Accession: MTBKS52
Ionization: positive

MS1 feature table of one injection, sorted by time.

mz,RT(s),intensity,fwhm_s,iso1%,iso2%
109.528,742,6.1e0,6,-,-
101.066,742,3.1e1,7,-,-
172.983,742,2.7e1,3,-,-
110.520,743,1.7e1,8,-,-
108.960,743,8.1e0,4,-,-
415.303,744,1.7e1,4,-,-
101.015,744,1.0e1,4,-,-
241.889,744,5.7e1,4,-,-
130.967,744,4.1e1,17,-,-
154.972,745,7.0e1,4,-,-
183.970,745,2.0e1,4,-,-
101.070,745,2.5e1,3,-,-
151.974,746,2.4e1,5,-,-
111.522,746,7.1e1,36,-,-
140.999,746,3.7e1,4,-,-
155.972,746,1.0e1,5,-,-
110.522,747,2.0e1,6,-,-
245.881,748,1.2e1,7,-,-
114.022,748,1.2e1,4,-,-
111.524,748,6.6e1,10,-,-
154.974,749,6.8e1,3,-,-
145.957,749,2.8e1,4,-,-
159.959,749,1.6e1,6,-,-
108.024,749,1.5e1,3,-,-
101.511,749,1.3e1,3,-,-
190.972,749,1.1e1,3,-,-
113.964,749,3.5e1,4,-,-
101.073,750,2.7e1,6,-,-
282.910,750,2.5e1,11,-,-
272.892,750,7.9e0,4,-,-
143.965,750,6.5e1,11,-,-
141.007,750,3.6e1,6,-,-
125.966,750,1.6e1,4,-,-
130.014,751,8.3e0,4,-,-
100.011,752,2.3e1,5,-,-
108.963,753,9.1e0,3,-,-
156.967,753,1.5e1,4,-,-
160.983,753,1.2e1,6,-,-
112.519,755,4.7e1,11,-,-
119.018,755,1.3e1,4,-,-
145.956,756,2.5e1,2,-,-
245.891,756,1.5e1,6,-,-
185.995,757,1.7e1,6,-,-
130.959,758,2.7e1,4,-,-
101.069,758,2.5e1,7,-,-
124.955,758,1.9e1,5,-,-
108.022,758,1.4e1,6,-,-
113.968,759,3.8e1,12,-,-
151.978,759,1.5e1,3,-,-
185.985,759,1.4e1,6,-,-
201.002,759,1.4e1,2,-,-
102.090,759,9.1e0,8,-,-
143.962,760,6.6e1,4,-,-
144.983,760,2.7e1,3,-,-
146.983,760,1.3e1,5,-,-
128.958,761,2.1e1,5,-,-
100.011,761,1.4e1,5,-,-
131.545,761,5.1e0,5,-,-
109.027,761,8.1e0,4,-,-
108.958,762,9.1e0,6,-,-
125.965,762,2.0e1,5,-,-
145.968,762,1.7e1,5,-,-
109.027,763,8.1e0,4,-,-
101.018,763,8.1e0,4,-,-
145.950,764,2.7e1,4,-,-
140.949,764,2.6e1,5,-,-
111.522,764,7.8e1,17,-,-
140.996,764,5.1e1,4,-,-
429.327,765,5.2e1,4,-,-
166.974,765,2.6e1,4,-,-
126.974,765,2.4e1,7,-,-
354.934,766,1.1e1,7,-,-
158.005,766,1.8e1,5,-,-
139.024,767,1.3e1,4,-,-
241.890,767,6.4e1,4,-,-
142.984,767,2.1e1,3,-,-
224.977,767,1.3e1,5,-,-
154.972,768,7.3e1,13,-,-
113.017,768,4.6e1,19,-,-
101.070,768,2.7e1,8,-,-
176.967,768,8.2e0,3,-,-
108.014,768,8.1e0,4,-,-
270.908,769,1.4e1,6,-,-
165.985,770,5.5e1,15,-,-
139.990,770,5.0e1,6,-,-
196.987,770,1.1e1,5,-,-
149.951,771,1.7e1,10,-,-
139.981,772,3.8e1,4,-,-
130.971,772,3.5e1,4,-,-
241.891,772,7.7e1,6,-,-
125.960,773,2.0e1,5,-,-
128.954,773,1.8e1,2,-,-
163.985,774,1.0e1,2,-,-
188.985,775,2.3e1,5,-,-
126.975,775,2.1e1,4,-,-
154.970,775,8.5e1,4,-,-
114.015,775,1.1e1,6,-,-
143.959,776,6.5e1,6,-,-
110.524,776,2.4e1,5,-,-
178.986,776,1.2e1,5,-,-
138.980,776,7.1e0,3,-,-
153.981,777,1.9e1,4,-,-
201.003,777,1.7e1,3,-,-
155.961,777,7.4e0,3,-,-
112.520,777,4.7e1,5,-,-
156.973,777,1.5e1,5,-,-
149.985,778,2.0e1,7,-,-
115.969,778,2.0e1,6,-,-
108.027,778,1.1e1,6,-,-
111.925,778,8.1e0,8,-,-
385.288,779,4.4e1,6,-,-
140.958,779,4.0e1,8,-,-
111.521,779,8.2e1,6,-,-
130.004,779,8.1e0,4,-,-
101.011,780,1.2e1,3,-,-
143.966,780,7.8e1,5,-,-
113.014,780,4.4e1,4,-,-
146.971,781,8.7e0,3,-,-
473.355,781,1.4e1,5,-,-
102.085,781,9.1e0,8,-,-
108.032,781,8.1e0,4,-,-
113.019,782,4.9e1,3,-,-
130.973,782,2.8e1,5,-,-
128.958,782,1.3e1,5,-,-
144.983,782,3.3e1,4,-,-
282.922,782,3.2e1,4,-,-
159.968,782,1.3e1,4,-,-
100.023,782,1.3e1,6,-,-
113.973,783,2.5e1,4,-,-
102.033,783,1.3e1,7,-,-
154.972,783,7.9e1,7,-,-
140.954,784,3.1e1,7,-,-
115.961,784,1.2e1,4,-,-
129.050,784,5.1e0,5,-,-
295.913,785,8.1e0,5,-,-
608.589,785,7.1e0,5,-,-
258.901,785,2.1e1,6,-,-
187.983,785,1.7e1,5,-,-
109.031,785,4.1e0,3,-,-
143.965,786,7.2e1,8,-,-
151.994,786,1.3e1,4,-,-
101.008,787,7.9e0,4,-,-
113.511,787,5.1e0,6,-,-
100.014,788,2.3e1,15,-,-
111.523,789,8.2e1,11,-,-
139.989,789,5.4e1,3,-,-
183.972,789,2.3e1,3,-,-
126.971,789,1.4e1,5,-,-
119.011,789,1.4e1,11,-,-
196.994,789,8.1e0,6,-,-
130.970,790,1.6e1,9,-,-
140.952,791,2.6e1,5,-,-
113.966,791,3.1e1,6,-,-
256.925,792,2.8e1,3,-,-
144.986,792,2.7e1,5,-,-
126.981,793,1.6e1,4,-,-
108.957,793,9.1e0,6,-,-
154.973,794,8.3e1,10,-,-
306.883,795,1.1e1,4,-,-
179.990,795,5.1e0,4,-,-
101.073,795,4.6e1,14,-,-
239.897,795,8.1e0,5,-,-
145.962,797,3.2e1,4,-,-
139.987,798,6.4e1,8,-,-
119.015,798,1.4e1,3,-,-
131.541,798,8.1e0,6,-,-
139.021,798,8.1e0,4,-,-
113.507,798,5.1e0,4,-,-
108.520,798,6.1e0,6,-,-
158.002,799,1.4e1,4,-,-
119.020,800,1.8e1,2,-,-
111.932,800,5.1e0,5,-,-
113.961,801,2.8e1,5,-,-
102.088,801,6.8e0,6,-,-
101.007,802,1.2e1,4,-,-
115.963,802,1.2e1,6,-,-
109.520,802,1.0e1,5,-,-
171.994,802,5.6e0,4,-,-
158.969,803,7.0e1,3,-,-
113.966,803,2.8e1,5,-,-
129.032,803,4.2e0,3,-,-
204.987,804,9.4e0,4,-,-
586.546,804,5.1e0,4,-,-
146.971,804,1.0e1,4,-,-
130.974,805,1.4e1,5,-,-
143.963,806,7.5e1,6,-,-
125.960,806,1.5e1,4,-,-
594.635,806,1.0e1,4,-,-
100.009,807,2.1e1,9,-,-
153.955,807,2.2e1,8,-,-
115.966,807,1.4e1,6,-,-
112.521,808,6.0e1,11,-,-
119.013,808,1.9e1,3,-,-
114.014,808,1.4e1,6,-,-
190.982,808,8.1e0,4,-,-
286.909,809,2.8e1,6,-,-
101.071,809,3.7e1,7,-,-
153.974,810,2.5e1,3,-,-
149.982,810,1.8e1,4,-,-
139.987,811,5.6e1,3,-,-
241.890,811,5.5e1,5,-,-
110.513,811,1.7e1,3,-,-
196.000,812,5.1e1,5,-,-
140.955,812,3.5e1,4,-,-
258.901,812,2.2e1,4,-,-
341.254,812,1.8e1,4,-,-
101.012,812,1.1e1,4,-,-
111.751,812,4.2e0,5,-,-
156.992,813,1.7e1,4,-,-
114.016,813,1.3e1,3,-,-
143.966,813,7.3e1,6,-,-
140.995,813,5.5e1,6,-,-
112.521,813,5.5e1,4,-,-
165.989,813,4.0e1,8,-,-
291.885,813,9.1e0,3,-,-
124.953,814,1.0e1,6,-,-
113.019,814,5.3e1,13,-,-
137.972,815,1.3e1,6,-,-
156.969,815,8.1e0,5,-,-
139.990,816,5.5e1,4,-,-
546.525,816,9.5e0,4,-,-
130.964,817,1.5e1,5,-,-
141.960,817,7.3e1,4,-,-
143.961,817,7.2e1,12,-,-
224.985,817,2.3e1,3,-,-
108.025,818,1.3e1,3,-,-
126.975,818,1.2e1,4,-,-
129.036,819,5.2e0,3,-,-
548.516,820,1.3e1,3,-,-
140.959,821,3.0e1,3,-,-
153.982,822,1.7e1,3,-,-
125.964,822,1.6e1,4,-,-
751.573,822,9.1e0,3,-,-
101.507,823,1.7e1,7,-,-
647.532,823,1.1e1,5,-,-
498.512,823,9.1e0,4,-,-
165.990,823,3.7e1,7,-,-
142.988,823,2.2e1,6,-,-
188.985,823,1.6e1,3,-,-
112.516,824,4.9e1,5,-,-
109.022,824,1.1e1,5,-,-
113.012,824,3.3e1,3,-,-
114.016,824,1.5e1,7,-,-
110.520,826,1.6e1,4,-,-
108.027,826,1.1e1,6,-,-
110.021,826,8.2e1,10,-,-
140.994,826,6.0e1,4,-,-
113.017,827,6.5e1,9,-,-
284.909,827,4.1e1,5,-,-
256.905,827,2.1e1,4,-,-
153.965,829,2.1e1,5,-,-
385.274,829,9.1e0,4,-,-
244.901,830,6.2e0,4,-,-
154.974,830,7.8e1,8,-,-
144.991,830,2.3e1,5,-,-
145.972,830,2.3e1,3,-,-
112.522,831,4.9e1,5,-,-
100.010,831,2.4e1,3,-,-
707.473,831,1.4e1,5,-,-
112.516,832,4.0e1,6,-,-
508.470,832,1.1e1,4,-,-
110.017,832,8.1e1,7,-,-
576.532,833,2.2e1,4,-,-
126.968,833,9.6e0,4,-,-
100.510,834,8.7e1,92,-,-
101.508,834,2.4e1,5,-,-
274.877,835,1.8e1,4,-,-
143.964,836,8.6e1,13,-,-
111.520,836,8.1e1,5,-,-
102.038,836,7.1e0,5,-,-
113.019,837,5.2e1,5,-,-
125.970,837,1.6e1,8,-,-
614.544,837,1.2e1,4,-,-
536.528,837,1.5e1,5,-,-
178.989,837,1.1e1,3,-,-
466.429,838,2.7e1,4,-,-
578.588,838,2.1e1,7,-,-
144.981,839,2.6e1,4,-,-
470.438,839,8.1e0,3,-,-
494.800,840,1.2e1,7,-,-
100.508,841,8.1e1,5,-,-
576.391,841,9.1e0,5,-,-
137.977,842,9.9e0,5,-,-
101.512,842,1.3e1,5,-,-
113.512,842,7.1e0,6,-,-
112.520,843,5.6e1,23,-,-
101.070,843,3.8e1,4,-,-
140.994,844,6.4e1,9,-,-
531.424,844,2.1e1,4,-,-
504.453,845,2.0e1,3,-,-
144.984,846,3.2e1,9,-,-
478.452,846,2.4e1,4,-,-
188.973,846,1.9e1,4,-,-
454.452,846,1.6e1,6,-,-
100.015,847,2.2e1,5,-,-
548.504,847,2.0e1,5,-,-
108.023,847,1.3e1,4,-,-
490.420,847,1.4e1,4,-,-
578.570,848,2.9e1,4,-,-
554.538,848,2.2e1,3,-,-
565.584,848,1.9e1,6,-,-
158.971,849,3.9e1,5,-,-
671.571,849,1.7e1,3,-,-
258.915,849,1.7e1,3,-,-
507.475,849,1.0e1,3,-,-
101.011,849,1.4e1,10,-,-
927.250,849,9.1e0,4,-,-
284.913,850,6.2e1,9,-,-
113.966,850,2.1e1,14,-,-
114.012,850,1.2e1,4,-,-
100.511,850,7.6e1,17,-,-
243.890,850,4.3e1,3,-,-
139.020,850,9.1e0,7,-,-
113.016,851,5.8e1,4,-,-
139.987,851,5.6e1,4,-,-
600.536,851,1.4e1,5,-,-
490.435,852,2.5e1,5,-,-
156.981,852,9.1e0,4,-,-
533.507,852,7.8e0,4,-,-
438.380,852,1.6e1,4,-,-
659.626,852,1.2e1,5,-,-
101.516,852,1.1e1,3,-,-
516.473,852,1.0e1,4,-,-
114.023,853,1.8e1,5,-,-
145.956,854,3.8e1,6,-,-
113.014,854,4.6e1,4,-,-
494.466,854,3.3e1,8,-,-
647.611,854,1.1e1,3,-,-
100.011,855,2.5e1,7,-,-
479.418,855,9.1e0,5,-,-
100.510,856,8.4e1,9,-,-
101.074,856,5.1e1,14,-,-
154.969,856,3.7e1,4,-,-
187.979,856,1.7e1,5,-,-
110.020,857,8.2e1,54,-,-
165.989,857,2.3e1,6,-,-
282.898,857,2.3e1,4,-,-
616.586,858,2.3e1,7,-,-
139.990,858,5.7e1,6,-,-
225.008,858,2.1e1,5,-,-
541.537,858,1.3e1,3,-,-
537.555,859,1.2e1,4,-,-
456.440,859,1.1e1,8,-,-
115.973,859,1.0e1,4,-,-
532.452,860,3.3e1,7,-,-
100.006,860,1.8e1,4,-,-
592.585,860,2.6e1,7,-,-
522.510,860,2.6e1,5,-,-
113.018,861,5.6e1,10,-,-
100.014,861,2.0e1,4,-,-
413.270,861,1.2e1,3,-,-
101.069,861,4.4e1,5,-,-
146.977,861,1.9e1,7,-,-
153.969,861,1.7e1,4,-,-
141.968,863,9.1e1,8,-,-
245.874,863,1.8e1,5,-,-
658.647,864,1.8e1,3,-,-
632.593,864,1.8e1,6,-,-
584.470,864,1.6e1,5,-,-
100.510,865,7.9e1,15,-,-
493.473,865,1.8e1,3,-,-
224.993,866,4.2e1,3,-,-
188.992,866,1.8e1,4,-,-
442.412,866,1.4e1,5,-,-
517.420,866,9.3e0,6,-,-
607.586,866,1.9e1,3,-,-
153.954,867,1.3e1,5,-,-
115.966,867,1.1e1,4,-,-
113.964,867,1.7e1,7,-,-
523.496,867,1.7e1,4,-,-
644.639,867,1.7e1,3,-,-
141.963,868,5.8e1,4,-,-
101.074,868,4.7e1,6,-,-
606.596,868,2.9e1,4,-,-
628.577,868,2.0e1,4,-,-
158.968,869,3.2e1,8,-,-
112.518,870,4.9e1,8,-,-
144.985,870,3.5e1,16,-,-
597.611,871,1.4e1,4,-,-
113.016,871,5.5e1,14,-,-
590.568,871,2.9e1,5,-,-
481.412,871,7.5e0,5,-,-
143.965,872,8.7e1,8,-,-
140.996,872,5.9e1,7,-,-
399.302,872,3.0e1,4,-,-
596.588,872,2.3e1,3,-,-
101.011,872,1.0e1,4,-,-
535.464,872,1.4e1,5,-,-
101.075,873,5.3e1,9,-,-
632.621,873,2.7e1,6,-,-
499.510,873,1.4e1,4,-,-
172.985,873,1.3e1,3,-,-
139.988,874,6.0e1,6,-,-
509.489,874,2.4e1,5,-,-
642.644,874,1.3e1,5,-,-
156.991,874,1.2e1,5,-,-
671.572,875,3.1e1,4,-,-
638.638,875,1.9e1,3,-,-
114.013,875,1.7e1,7,-,-
539.527,875,1.6e1,5,-,-
